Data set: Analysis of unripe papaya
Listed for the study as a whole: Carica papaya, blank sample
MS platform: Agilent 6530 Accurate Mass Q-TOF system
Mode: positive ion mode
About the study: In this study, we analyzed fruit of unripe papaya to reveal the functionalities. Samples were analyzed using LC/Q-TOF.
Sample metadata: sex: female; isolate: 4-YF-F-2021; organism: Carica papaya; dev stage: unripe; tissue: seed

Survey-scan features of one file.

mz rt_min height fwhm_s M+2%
245.184 15.47 1.6e3 4 -
152.035 15.48 1.3e3 11 -
376.157 15.49 2.3e3 4 -
140.953 15.52 1.3e3 9 -
128.024 15.59 1.2e3 16 -
158.001 15.60 1.5e3 21 -
140.953 15.60 1.2e3 8 -
336.103 15.60 1.6e3 5 -
314.122 15.61 1.5e3 5 -
152.067 15.61 3.1e3 5 -
130.964 15.65 1.3e3 24 -
225.074 15.66 2.0e3 5 -
327.198 15.66 1.2e3 3 -
223.985 15.66 1.6e3 4 -
404.153 15.68 2.8e3 4 -
508.127 15.68 1.7e3 5 -
530.109 15.70 1.1e3 6 -
114.091 15.73 2.2e3 26 -
371.142 15.77 3.6e3 7 -
192.064 15.77 2.9e3 8 -
392.071 15.77 1.9e3 8 -
140.953 15.82 1.4e3 26 -
295.162 15.83 1.5e3 5 -
158.002 15.83 1.4e3 4 -
238.179 15.84 1.7e3 4 -
406.167 15.84 1.2e3 3 -
128.024 15.85 1.2e3 7 -
309.070 15.88 1.2e3 5 -
103.954 15.89 1.2e3 3 -
193.144 15.90 1.6e3 3 -
233.122 15.90 1.4e3 2 -
288.141 15.90 2.2e3 5 -
137.058 15.91 1.3e3 5 -
293.096 15.92 1.5e3 5 -
130.965 15.94 1.3e3 6 -
198.938 15.94 1.2e3 6 -
316.209 15.94 1.5e3 5 -
223.986 15.95 1.7e3 34 -
128.023 15.95 1.1e3 11 -
182.972 15.98 1.2e3 4 -
